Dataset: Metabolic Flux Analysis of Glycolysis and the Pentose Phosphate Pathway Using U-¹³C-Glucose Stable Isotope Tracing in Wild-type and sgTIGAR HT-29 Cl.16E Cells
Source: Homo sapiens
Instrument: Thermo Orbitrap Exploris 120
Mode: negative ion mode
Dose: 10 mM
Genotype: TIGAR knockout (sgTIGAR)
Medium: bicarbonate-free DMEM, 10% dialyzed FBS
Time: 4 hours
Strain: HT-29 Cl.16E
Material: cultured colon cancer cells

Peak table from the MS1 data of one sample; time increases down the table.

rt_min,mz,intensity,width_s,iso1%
5.60,305.5435,5.0e5,2,47
5.60,650.0369,4.9e5,3,23
5.60,305.0418,3.9e5,2,-
5.60,692.0786,3.8e5,2,-
5.60,494.0470,3.7e5,2,-
5.60,637.5881,3.5e5,2,114
5.60,635.5813,3.3e5,2,51
5.60,507.0906,3.3e5,2,-
5.60,136.8917,3.0e5,6,-
5.60,639.0487,2.4e5,2,-
5.60,563.0684,2.4e5,2,-
5.60,712.0191,2.3e5,1,-
5.60,569.0884,1.9e5,2,-
5.60,633.5742,1.9e5,2,-
5.60,632.5714,1.8e5,2,-
5.60,83.0251,1.8e5,9,-
5.60,174.9884,1.8e5,2,-
5.60,558.0643,1.8e5,2,-
5.60,634.0762,1.7e6,3,56
5.60,633.0729,1.2e6,2,-
5.60,302.5335,9.2e5,2,23
5.60,632.0697,7.7e5,2,-
5.60,201.0710,7.4e5,2,19
5.60,705.9996,6.1e5,1,27
5.60,78.9590,5.5e5,4,-
5.60,684.0515,5.3e5,1,-
5.60,216.9846,4.2e5,1,-
5.60,634.5779,3.7e5,3,-
5.60,502.0737,3.6e5,2,-
5.60,631.0659,3.2e5,2,62
5.60,85.0043,3.1e5,10,-
5.60,697.0948,3.0e5,2,-
5.60,645.5691,2.8e5,2,63
5.60,953.1207,2.8e5,2,58
5.60,964.1133,2.8e5,2,59
5.60,663.0818,2.7e5,4,44
5.60,711.0165,2.6e5,1,-
5.60,168.9812,2.3e5,2,-
5.60,690.0718,2.3e5,1,-
5.60,689.0680,2.0e5,2,-
5.60,630.5645,1.9e5,2,-
5.60,209.1547,1.9e5,8,-
5.60,696.0914,1.9e5,2,-
5.60,654.0522,1.8e5,2,56
5.61,203.0866,1.6e6,2,-
5.61,271.9261,7.6e5,2,13
5.61,658.0645,4.0e5,4,-
5.61,196.8949,3.8e5,2,-
5.61,652.0574,3.7e5,2,-
5.61,114.0561,3.4e5,30,-
5.61,644.0300,3.0e5,2,-
5.61,310.0586,3.0e5,2,-
5.61,308.0520,2.7e5,2,-
5.61,104.0345,2.0e5,2,-
5.61,628.5574,1.9e5,3,-
5.61,323.0287,1.8e5,2,-
5.61,641.5558,1.7e5,2,124
5.61,111.0088,1.2e6,2,-
5.61,96.9696,9.1e5,3,-
5.61,172.0008,3.0e5,2,-
5.61,194.0298,2.7e5,1,-
5.61,116.0717,2.5e5,52,-
5.61,173.0092,2.2e5,2,-
5.61,723.1035,2.0e5,2,-
5.61,643.0611,1.9e5,3,70
5.61,105.0379,1.7e5,3,-
5.62,201.0255,1.7e6,5,16
5.62,231.0623,8.2e5,1,-
5.62,134.8947,7.2e5,5,-
5.62,101.0244,6.3e5,1,-
5.62,196.0365,5.4e5,1,-
5.62,145.0143,3.3e5,2,-
5.62,192.0231,3.0e5,2,-
5.62,102.0278,2.9e5,1,-
5.62,158.9391,2.3e5,3,-
5.62,745.0849,2.1e5,4,-
5.62,103.0311,1.9e5,2,-
5.62,300.0490,6.6e5,3,10
5.62,732.0407,2.8e5,4,21
5.62,306.0692,2.1e5,3,-
5.63,308.0759,4.6e5,3,-
5.63,154.0622,2.0e5,5,-
5.64,318.0611,6.1e5,2,29
5.65,116.9725,2.5e5,3,-
5.65,387.0262,2.3e5,4,13
5.65,143.9915,5.3e5,4,-
5.66,146.9660,1.8e6,4,-
5.66,305.0231,3.1e5,4,10
5.66,149.0365,2.8e5,1,-
5.66,195.9058,2.3e5,5,-
5.67,131.0260,3.1e5,1,-
5.67,174.0408,1.8e5,2,12
5.68,150.0400,2.2e5,2,-
5.68,250.0462,2.1e5,2,-
5.68,129.0194,1.3e6,2,8
5.68,96.9696,6.1e5,2,-
5.68,131.0261,5.4e5,2,-
5.68,151.0433,2.7e5,2,-
5.68,354.0312,2.1e5,2,12
5.68,133.0327,1.9e5,2,-
